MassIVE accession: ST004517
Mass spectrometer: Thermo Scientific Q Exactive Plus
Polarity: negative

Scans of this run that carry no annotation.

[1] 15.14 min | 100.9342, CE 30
dominant, 50-100%: [58.3539 62.4759]

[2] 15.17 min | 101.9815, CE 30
dominant, 50-100%: [54.9441 66.9656 68.9985 72.8968 77.0770 85.0877 87.0572 89.0976 96.0231 99.9611]

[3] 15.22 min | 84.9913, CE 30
dominant, 50-100%: [57.4516 58.4507 61.8939 70.4615]

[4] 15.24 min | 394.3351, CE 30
dominant, 50-100%: [130.0881 394.3349]
minor, 4-15%: [350.3456]
trace, 0-4%: [128.1087 131.0912]

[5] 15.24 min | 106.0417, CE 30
dominant, 50-100%: [69.0572]
major, 15-50%: [50.9362 52.4642 70.8088 71.9403 76.6460 97.4369 97.4425 99.3023]

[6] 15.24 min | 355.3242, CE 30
dominant, 50-100%: [355.3249]
major, 15-50%: [99.9265 116.9293]
minor, 4-15%: [88.0410 115.9217]
trace, 0-4%: [74.9398 100.9342 117.9296 343.1595 344.4120]

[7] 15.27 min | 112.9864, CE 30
dominant, 50-100%: [67.9703 97.4394]
major, 15-50%: [97.4454]
minor, 4-15%: [57.2271 60.4959 86.1398 86.3749 94.5694 103.2963]

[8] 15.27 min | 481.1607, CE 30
dominant, 50-100%: [96.9607]
major, 15-50%: [67.9652 67.9700 435.1564]
minor, 4-15%: [50.0764 123.9952 413.8230]

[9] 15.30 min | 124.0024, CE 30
dominant, 50-100%: [61.3749 71.3312 86.7155]

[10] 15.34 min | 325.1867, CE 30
dominant, 50-100%: [325.1865]
minor, 4-15%: [183.0131]
trace, 0-4%: [53.0442 116.9383 184.0210]

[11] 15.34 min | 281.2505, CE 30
dominant, 50-100%: [281.2504]
trace, 0-4%: [74.0875 143.0008 212.2076 270.1397]

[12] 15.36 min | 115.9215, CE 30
dominant, 50-100%: [63.6747 69.4706 85.9645 107.8992]

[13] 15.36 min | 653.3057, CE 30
dominant, 50-100%: [78.9596 653.3060]
minor, 4-15%: [285.1278 447.1371]
trace, 0-4%: [149.0017 279.2351 346.3199 355.1719 373.2761 385.1813]

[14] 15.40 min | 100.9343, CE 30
dominant, 50-100%: [64.9092 75.6951 82.4957 87.5101 97.4380]

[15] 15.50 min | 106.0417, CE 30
dominant, 50-100%: [96.6959 99.5610]

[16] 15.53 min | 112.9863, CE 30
dominant, 50-100%: [51.4756 71.4640 110.9054]

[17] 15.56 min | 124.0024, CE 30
dominant, 50-100%: [50.7772 55.6062 56.1094 66.1894 66.3278 71.0162 71.3302 79.5527 86.9834 94.8151]

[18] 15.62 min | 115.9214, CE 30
dominant, 50-100%: [74.7678]

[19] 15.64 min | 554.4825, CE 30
dominant, 50-100%: [508.4773]
minor, 4-15%: [55.0383 173.0907 280.2661 374.3479 509.4778]

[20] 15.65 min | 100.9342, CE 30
dominant, 50-100%: [50.3793 54.4336 59.4629 68.4999 76.6550]

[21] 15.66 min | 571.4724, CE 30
dominant, 50-100%: [61.9887]
minor, 4-15%: [223.9756 414.1178 508.7954 547.5643]

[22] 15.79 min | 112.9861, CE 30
dominant, 50-100%: [53.9684 58.8842 95.3842]

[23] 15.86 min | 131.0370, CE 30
dominant, 50-100%: [58.9575 61.8894 63.0612 66.9205 68.0525 72.0324 85.8790 87.8699 95.1236 106.8768]

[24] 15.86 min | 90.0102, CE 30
dominant, 50-100%: [67.5659 70.2867 70.2903]

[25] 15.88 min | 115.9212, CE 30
dominant, 50-100%: [59.4950 60.5568 64.5761 100.6523]

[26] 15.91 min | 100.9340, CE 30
dominant, 50-100%: [50.8033 53.9523]

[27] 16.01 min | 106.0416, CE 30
dominant, 50-100%: [52.3717 60.2547 67.2955 91.9872 103.1591]

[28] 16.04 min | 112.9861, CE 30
dominant, 50-100%: [58.6822 68.4586 83.8249]

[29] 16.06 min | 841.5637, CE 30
dominant, 50-100%: [275.2018 301.2191]
minor, 4-15%: [265.8146 295.7612 371.8093 530.6863 837.7473]

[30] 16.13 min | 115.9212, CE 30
dominant, 50-100%: [51.8496 56.3042 73.2785 76.2015 84.6330 104.0168 105.9465]

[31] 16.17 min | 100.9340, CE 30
dominant, 50-100%: [55.2738 58.3238 60.0266 64.2897 89.6116]

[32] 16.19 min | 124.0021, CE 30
dominant, 50-100%: [71.3289 84.2501 87.2067 120.3516]

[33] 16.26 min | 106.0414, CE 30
dominant, 50-100%: [59.1946 61.2551 65.9052 69.7676 97.4397]

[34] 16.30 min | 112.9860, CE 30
dominant, 50-100%: [55.1741 82.1846 83.9262 101.2875]

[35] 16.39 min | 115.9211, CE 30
dominant, 50-100%: [65.4704 67.9600 80.1928 83.6550 97.6483]

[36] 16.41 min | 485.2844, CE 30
dominant, 50-100%: [485.2841]
minor, 4-15%: [53.9229 67.9575]
trace, 0-4%: [53.9201 59.0678 147.1333 170.9933]

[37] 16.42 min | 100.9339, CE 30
dominant, 50-100%: [52.6963 54.4753 79.3038]

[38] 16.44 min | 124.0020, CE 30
dominant, 50-100%: [66.3463 80.8856]

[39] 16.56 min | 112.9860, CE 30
dominant, 50-100%: [56.7338 60.4763 61.7429 65.6624 75.6869 80.2341 97.4395 102.5981]

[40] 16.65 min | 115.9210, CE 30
dominant, 50-100%: [54.0482 63.2215 82.1612 89.8846 95.9810]

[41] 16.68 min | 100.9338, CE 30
dominant, 50-100%: [55.0154 60.7652]

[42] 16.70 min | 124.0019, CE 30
dominant, 50-100%: [63.8531 66.3127 80.7803 83.5990 84.0936 86.7471 94.0897 101.5249 107.3643]

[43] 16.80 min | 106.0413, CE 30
dominant, 50-100%: [58.0728]

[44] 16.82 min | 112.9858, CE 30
dominant, 50-100%: [51.6011 68.7640 82.6785 97.4386 108.4113]

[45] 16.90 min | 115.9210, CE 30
dominant, 50-100%: [51.4823 52.4902 56.0842 57.3406 58.7269 66.2510 75.7716]

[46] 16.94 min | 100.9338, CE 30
dominant, 50-100%: [50.3293 72.7590 77.2558 98.5252]

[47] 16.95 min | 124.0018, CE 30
dominant, 50-100%: [53.9216 92.5575]

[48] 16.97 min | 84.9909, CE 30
dominant, 50-100%: [50.0528 51.0399 52.9717 58.9384 63.9673 67.9230 72.0804 73.0729 74.0488 80.9637]

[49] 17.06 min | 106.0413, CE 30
dominant, 50-100%: [59.4601 97.4405]

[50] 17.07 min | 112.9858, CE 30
dominant, 50-100%: [51.3209 84.9991 91.6148 96.2811 110.4181]

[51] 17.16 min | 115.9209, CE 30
dominant, 50-100%: [51.0817 51.5769 81.5732 88.2750 103.5336]

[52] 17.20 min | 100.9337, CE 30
dominant, 50-100%: [57.8514 72.7340 78.3130 78.6670 89.8029 98.2899]

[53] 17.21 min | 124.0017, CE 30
dominant, 50-100%: [58.3420 71.1202 97.4375 98.5446 110.3381 120.0504]

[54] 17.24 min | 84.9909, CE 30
dominant, 50-100%: [51.7323 53.2129 53.6655 58.7460 60.6051 71.7100 80.8973]

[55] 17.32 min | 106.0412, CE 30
dominant, 50-100%: [50.0626 97.4410]

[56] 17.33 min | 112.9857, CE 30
dominant, 50-100%: [69.0346 75.3035 89.6151]

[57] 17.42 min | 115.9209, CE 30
dominant, 50-100%: [58.5240 81.7371 86.7031 86.8182 108.4146 110.7710]

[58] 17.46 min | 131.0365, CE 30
dominant, 50-100%: [51.4630 56.1643 57.1732 64.6603 75.1558 97.4365 117.7450 119.7840]

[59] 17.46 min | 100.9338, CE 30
dominant, 50-100%: [55.5027 61.8058 80.1954 81.3048]

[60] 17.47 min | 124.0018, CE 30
dominant, 50-100%: [51.0362 62.0127 88.6193]
